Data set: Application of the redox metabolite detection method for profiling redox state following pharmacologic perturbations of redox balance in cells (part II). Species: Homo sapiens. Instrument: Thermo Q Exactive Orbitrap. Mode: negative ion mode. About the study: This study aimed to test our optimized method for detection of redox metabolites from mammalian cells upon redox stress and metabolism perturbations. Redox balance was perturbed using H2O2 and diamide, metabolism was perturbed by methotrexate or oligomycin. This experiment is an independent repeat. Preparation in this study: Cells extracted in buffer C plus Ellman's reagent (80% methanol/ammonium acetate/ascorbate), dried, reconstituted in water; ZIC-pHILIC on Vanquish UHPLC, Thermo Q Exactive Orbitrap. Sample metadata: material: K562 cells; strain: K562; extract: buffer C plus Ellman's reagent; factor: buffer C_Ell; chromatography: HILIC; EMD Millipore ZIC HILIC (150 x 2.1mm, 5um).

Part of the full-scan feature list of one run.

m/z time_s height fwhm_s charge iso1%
239.060 857 7.5e4 311 - -
163.025 857 6.6e4 87 - -
385.174 857 6.1e4 13 - -
251.094 859 1.3e5 39 - -
170.997 859 1.1e5 124 - -
112.988 859 1.1e5 13 - -
467.176 861 1.7e5 37 1 14
385.163 861 1.4e5 34 - -
213.085 861 9.6e4 41 - -
229.062 862 2.2e5 48 - -
407.145 862 7.1e4 24 1 22
128.035 863 1.1e6 24 - -
96.970 863 7.8e5 26 - -
178.060 863 3.4e5 46 - -
391.181 863 2.3e5 23 1 14
117.019 863 2.2e5 212 - -
112.052 863 1.8e5 356 - -
161.009 863 8.3e4 210 - -
587.275 863 6.4e4 14 - -
143.072 863 6.1e4 339 - -
293.064 864 5.1e5 25 - -
489.158 865 1.6e5 16 1 11
347.026 865 7.3e4 9 - -
279.069 865 6.8e4 24 - -
331.011 868 6.7e4 22 - -
391.041 868 6.5e4 25 - -
94.981 870 9.9e5 101 - -
235.079 870 2.6e5 26 1 7
295.034 870 8.4e4 25 - -
315.046 871 1.5e5 25 - -
172.958 872 9.2e4 129 - -
388.945 874 1.3e5 118 - -
301.051 876 1.2e5 27 - -
112.988 876 7.8e4 57 - -
194.947 876 7.0e4 52 - -
337.028 878 6.7e4 24 - -
213.982 879 5.4e5 33 1 8
187.120 881 1.7e5 22 1 10
96.970 883 7.3e5 9 - -
143.108 885 5.2e5 13 - -
115.076 885 3.0e5 9 - -
176.936 885 6.9e4 105 - -
94.993 887 2.0e5 50 - -
260.892 887 6.8e4 120 - -
90.971 890 3.1e5 50 - -
152.927 890 9.4e4 186 - -
116.929 890 9.0e4 50 - -
121.030 894 7.6e5 24 - -
143.108 894 5.2e5 20 - -
194.906 894 8.1e4 44 - -
166.055 896 3.6e5 133 - -
112.937 896 1.1e5 15 - -
216.929 898 1.2e5 123 - -
220.900 898 7.0e4 64 - -
78.959 905 1.5e5 13 - -
100.986 907 2.3e5 52 - -
121.030 916 7.2e5 35 - -
224.916 918 1.6e5 237 - -
90.971 920 3.0e5 9 - -
78.959 920 1.4e5 11 - -
96.970 922 6.1e5 22 - -
143.108 922 5.3e5 18 - -
100.986 922 2.5e5 39 - -
158.944 922 1.6e5 237 - -
192.920 922 1.3e5 197 - -
118.952 922 1.2e5 182 - -
258.892 922 8.5e4 131 - -
74.994 922 7.3e4 247 - -
213.982 931 6.9e5 35 - -
129.019 931 3.0e5 197 - -
432.943 933 6.0e4 22 - -
90.971 938 3.0e5 33 - -
78.959 942 1.4e5 31 - -
280.874 942 7.0e4 173 - -
128.035 944 9.2e5 33 - -
89.024 944 3.0e5 131 - -
80.965 944 2.0e5 142 - -
115.076 946 2.8e5 11 - -
121.030 951 6.8e5 22 - -
444.948 951 3.3e5 22 1 15
214.000 951 1.1e5 166 - -
245.954 951 1.1e5 25 - -
84.009 953 1.4e5 273 - -
96.970 955 6.0e5 20 - -
141.002 964 8.6e4 15 - -
176.942 964 8.1e4 228 - -
112.988 964 6.9e4 81 - -
128.035 968 8.9e5 22 - -
143.108 968 5.0e5 44 - -
156.943 968 2.7e5 239 - -
100.986 971 2.6e5 46 - -
94.981 975 8.2e5 64 - -
78.959 975 1.1e5 28 - -
115.077 979 2.7e5 11 - -
122.968 979 2.4e5 147 - -
128.035 990 9.4e5 39 - -
143.108 990 4.7e5 13 - -
115.076 992 2.9e5 9 - -
78.959 992 1.2e5 24 - -
121.030 1006 5.6e5 39 - -
96.970 1010 4.4e5 11 - -
143.108 1014 5.0e5 26 - -
91.022 1017 8.2e5 107 - -
73.030 1017 2.9e5 230 - -
90.971 1021 3.0e5 77 - -
121.030 1034 5.1e5 72 - -
96.970 1034 4.1e5 13 - -
94.993 1036 3.7e5 145 - -
94.981 1038 8.4e5 50 - -
222.915 1045 2.2e5 229 - -
143.108 1047 5.0e5 57 - -
96.970 1047 3.7e5 7 - -
78.959 1047 9.1e4 79 - -
172.971 1049 1.3e5 186 - -
250.948 1049 1.2e5 156 - -
154.960 1049 7.9e4 177 - -
94.993 1052 3.8e5 13 - -
115.004 1054 8.1e4 79 - -
115.076 1060 3.2e5 20 - -
194.952 1060 9.1e4 158 - -
335.017 1063 7.7e4 181 - -
254.919 1069 9.7e4 197 - -
394.966 1074 7.5e5 33 1 16
100.986 1084 3.1e5 88 - -
180.958 1093 7.6e4 212 - -
246.930 1093 7.3e4 95 - -
122.968 1098 3.2e5 85 - -
94.993 1102 4.1e5 50 - -
121.030 1102 3.9e5 28 - -
156.909 1106 1.5e5 24 - -
262.908 1106 1.1e5 120 - -
264.908 1111 1.0e5 39 - -
394.852 1112 9.6e4 16 - -
344.878 1113 1.3e5 8 - -
436.845 1113 1.1e5 7 - -
397.860 1113 9.6e4 8 - -
370.873 1113 9.6e4 10 - -
291.895 1113 9.3e4 11 - -
434.844 1113 8.7e4 9 - -
417.856 1113 8.4e4 7 - -
478.858 1113 6.8e4 9 - -
438.866 1113 6.4e4 8 - -
564.792 1113 6.2e4 9 - -
500.816 1113 6.1e4 9 - -
356.885 1113 6.1e4 9 - -
450.842 1114 6.6e4 8 - -
120.972 1115 2.1e5 55 - -
364.874 1115 1.1e5 7 - -
376.866 1115 1.1e5 8 - -
555.809 1115 7.6e4 7 1 54
311.892 1115 7.5e4 7 - -
396.862 1115 6.8e4 7 - -
670.757 1115 6.1e4 8 - -
641.779 1115 6.1e4 6 - -
661.774 1115 6.0e4 8 1 48
134.986 1115 6.0e4 107 - -
386.881 1116 8.2e4 8 - -
101.061 1117 1.8e5 92 - -
439.863 1117 6.7e4 13 - -
694.763 1117 6.7e4 10 - -
128.035 1119 8.3e5 17 - -
143.108 1119 5.4e5 82 - -
115.076 1119 3.2e5 141 - -
89.024 1119 3.0e5 65 - -
80.965 1119 2.3e5 72 - -
75.009 1119 1.8e5 284 - -
129.092 1119 1.7e5 125 - -
226.018 1119 6.9e4 6 - -
135.030 1122 2.8e5 66 - -
950.692 1122 2.2e5 9 - -
200.958 1122 1.3e5 59 - -
328.880 1122 1.3e5 10 - -
505.835 1122 8.6e4 5 - -
228.943 1124 2.3e5 6 - -
648.120 1124 6.1e4 4 - -
207.953 1126 3.1e5 6 - -
82.975 1126 2.3e5 9 - -
275.013 1126 9.1e4 9 - -
91.022 1128 1.0e6 143 - -
188.948 1128 4.0e5 9 - -
336.891 1128 1.8e5 11 - -
228.947 1128 1.6e5 9 - -
368.885 1130 8.5e5 18 - -
950.692 1130 6.3e5 19 - -
270.942 1130 4.7e5 23 - -
666.783 1130 2.9e5 19 - -
190.955 1130 2.4e5 9 - -
314.918 1130 2.2e5 6 - -
228.917 1130 2.1e5 6 - -
262.907 1130 2.0e5 4 - -
402.884 1131 1.9e5 17 - -
80.012 1132 9.9e5 32 - -
983.678 1132 5.6e5 19 - -
295.405 1132 5.4e5 12 - -
167.961 1132 3.5e5 28 - -
91.639 1132 2.1e5 21 - -
352.863 1132 2.0e5 11 - -
343.897 1132 1.8e5 17 - -
386.881 1132 1.7e5 6 - -
297.048 1132 1.7e5 6 - -
293.920 1132 1.3e5 6 - -
484.851 1133 1.0e6 20 1 5
310.935 1133 2.4e5 23 - -
648.121 1133 7.8e4 13 - -
440.829 1133 7.5e4 17 - -
791.744 1134 1.1e6 19 - -
844.727 1134 1.0e6 21 - -
246.943 1134 1.0e6 21 - -
758.759 1134 6.2e5 19 - -
188.930 1134 5.6e5 17 - -
188.948 1134 5.6e5 15 - -
686.280 1134 5.3e5 11 - -
202.953 1134 4.4e5 21 - -
633.296 1134 4.4e5 16 - -
480.853 1134 4.0e5 20 - -
256.927 1134 3.9e5 12 - -
666.283 1134 3.6e5 16 - -
400.896 1134 3.4e5 17 - -
101.989 1134 3.1e5 30 - -
102.990 1134 2.6e5 30 - -
303.909 1134 2.5e5 8 - -
208.954 1134 2.3e5 26 - -
335.398 1134 2.2e5 11 - -
692.786 1134 2.1e5 15 - -
825.231 1134 2.1e5 9 - -
482.871 1134 1.8e5 6 - -
453.850 1136 8.5e5 17 - -
877.713 1137 1.0e6 19 - -
296.908 1137 9.6e5 23 - -
970.688 1137 9.5e5 19 - -
864.723 1137 9.4e5 21 - -
94.981 1137 9.3e5 47 - -
190.944 1137 9.2e5 32 - -
277.925 1137 8.9e5 6 - -
908.712 1137 8.0e5 21 - -
228.920 1137 5.8e5 17 - -
82.975 1137 5.3e5 15 - -
171.960 1137 3.9e5 21 - -
400.841 1137 3.4e5 22 - -
416.900 1137 3.0e5 16 - -
100.002 1137 2.9e5 21 - -
294.887 1137 2.9e5 9 - -
389.878 1137 2.9e5 6 - -
91.638 1137 2.6e5 11 - -
580.313 1137 2.3e5 22 - -
362.892 1137 2.3e5 12 - -
101.061 1137 1.9e5 9 - -
400.904 1137 1.8e5 4 - -
266.929 1137 1.7e5 16 - -
286.891 1137 1.5e5 6 - -
239.060 1137 1.3e5 9 - -
683.443 1138 3.5e5 23 - -
334.917 1138 1.3e5 23 - -
683.777 1138 1.1e5 17 - -
368.384 1139 9.6e5 22 - -
652.791 1139 9.4e5 18 - -
228.944 1139 5.7e5 21 - -
508.836 1139 4.8e5 19 - -
204.971 1139 4.7e5 28 - -
207.953 1139 4.6e5 17 - -
719.266 1139 4.2e5 11 - -
613.301 1139 3.7e5 18 - -
294.921 1139 3.6e5 11 - -
164.964 1139 3.6e5 32 - -
560.318 1139 3.2e5 18 2 66
633.797 1139 3.1e5 15 - -
654.792 1139 2.6e5 6 - -
237.932 1139 2.3e5 16 - -
296.919 1139 2.0e5 13 - -
454.352 1139 1.8e5 6 - -
438.866 1139 1.3e5 4 - -
228.839 1139 1.3e5 11 - -
356.904 1139 1.2e5 4 - -
696.774 1140 2.1e5 26 - -
526.828 1141 8.7e5 15 - -
228.923 1141 3.5e5 13 - -
376.907 1141 2.9e5 15 - -
932.699 1141 2.0e5 9 - -
306.922 1141 1.8e5 11 - -
372.894 1141 1.4e5 19 - -
370.873 1141 1.2e5 6 - -
124.972 1143 5.3e5 32 - -
163.964 1143 4.8e5 28 - -
580.813 1143 2.3e5 17 - -
228.917 1143 1.8e5 4 - -
845.228 1143 1.8e5 9 - -
400.847 1143 1.6e5 23 - -
141.982 1143 1.4e5 13 - -
468.856 1143 1.2e5 6 - -
344.877 1143 9.6e4 6 - -
291.895 1143 7.8e4 6 - -
283.265 1143 7.5e4 9 - -
188.931 1145 4.9e5 15 - -
188.932 1145 3.9e5 11 - -
91.639 1145 1.6e5 9 - -
185.972 1145 1.3e5 13 - -
653.795 1145 1.0e5 19 - -
229.024 1145 9.7e4 6 - -
522.863 1145 8.8e4 9 - -
264.908 1145 8.1e4 6 - -
122.963 1147 3.6e5 15 - -
156.943 1147 2.2e5 24 - -
334.875 1147 1.9e5 13 - -
224.916 1147 1.0e5 16 - -
262.908 1147 1.0e5 13 - -
478.858 1147 9.0e4 9 - -
228.944 1149 2.6e5 9 - -
315.402 1149 8.2e4 6 - -
394.852 1149 7.2e4 9 - -
364.874 1149 6.9e4 6 - -
332.901 1149 6.5e4 10 - -
222.915 1151 2.0e5 12 - -
200.958 1151 1.5e5 19 - -
294.921 1151 1.4e5 4 - -
683.272 1151 1.1e5 36 - -
772.250 1151 1.0e5 11 - -
328.880 1151 8.4e4 13 - -
325.184 1151 7.2e4 6 - -
860.052 1154 1.9e5 9 - -
895.373 1154 1.4e5 11 - -
134.986 1154 9.1e4 22 - -
878.214 1154 6.8e4 9 - -
336.889 1154 6.1e4 9 - -
838.062 1156 1.6e5 9 - -
767.418 1156 8.4e4 7 - -
719.266 1156 7.4e4 9 - -
172.958 1156 6.1e4 22 - -
873.382 1158 1.3e5 9 - -
673.770 1161 1.3e5 7 - -
620.786 1161 1.3e5 9 - -
693.766 1161 1.2e5 7 1 28
72.970 1162 2.6e5 7 - -
840.706 1162 2.6e5 9 - -
640.782 1162 1.8e5 5 1 25
587.799 1162 1.1e5 7 - -
567.803 1162 1.0e5 8 - -
408.856 1163 3.4e5 8 - -
628.773 1163 2.7e5 7 - -
522.807 1163 2.6e5 7 - -
355.873 1163 2.3e5 7 1 14
375.870 1163 1.9e5 7 - -
562.800 1163 1.9e5 7 - -
648.769 1163 9.3e4 4 - -
595.786 1163 8.1e4 4 - -
681.757 1163 7.1e4 6 - -
416.843 1165 8.4e5 7 1 8
350.871 1165 7.4e5 9 1 3
456.835 1165 4.5e5 8 1 5
94.993 1165 3.2e5 57 - -
363.860 1165 1.6e5 6 - -
636.760 1165 7.7e4 5 - -
689.744 1165 7.4e4 3 - -
603.773 1165 6.6e4 4 - -
310.878 1166 8.6e5 9 1 4
538.780 1166 1.8e5 5 - -
424.829 1166 1.6e5 5 1 26
644.747 1166 1.3e5 6 - -
578.774 1166 1.2e5 7 - -
432.817 1167 5.6e5 7 1 8
366.845 1167 4.9e5 8 1 4
472.809 1167 2.7e5 5 - -
191.020 1167 1.5e5 24 - -
594.748 1167 1.1e5 5 - -
660.721 1167 1.1e5 4 - -
371.847 1167 8.8e4 4 - -
440.803 1167 7.5e4 4 - -
652.734 1167 6.7e4 4 - -
488.783 1168 1.8e5 7 - -
554.756 1168 1.4e5 6 - -
676.696 1168 8.1e4 4 - -
326.852 1169 8.1e5 8 1 3
382.819 1169 4.5e5 8 1 6
448.790 1169 3.4e5 7 - -
178.934 1169 2.2e5 13 - -
504.757 1169 1.8e5 6 - -
570.730 1169 1.5e5 7 - -
222.924 1169 8.4e4 11 - -
610.723 1169 7.9e4 5 - -
626.698 1169 7.9e4 6 - -
692.670 1169 7.6e4 4 - -
450.788 1169 6.3e4 5 - -
464.764 1170 3.2e5 8 1 7
586.703 1170 1.6e5 7 - -
304.870 1170 6.6e4 9 - -
342.826 1171 8.7e5 11 1 5
94.981 1171 8.2e5 33 - -
156.952 1171 4.8e5 17 - -
398.793 1171 4.6e5 11 1 2
200.942 1171 3.6e5 17 - -
520.731 1171 1.5e5 7 - -
602.677 1171 1.2e5 8 1 18
522.729 1171 8.3e4 6 - -
564.722 1171 6.1e4 7 - -
480.738 1173 3.9e5 11 1 7
536.704 1173 1.9e5 11 - -
618.653 1173 1.8e5 11 - -
184.930 1173 1.0e5 22 - -
580.696 1173 9.8e4 10 - -
620.651 1173 8.7e4 10 - -
538.702 1173 7.0e4 12 - -
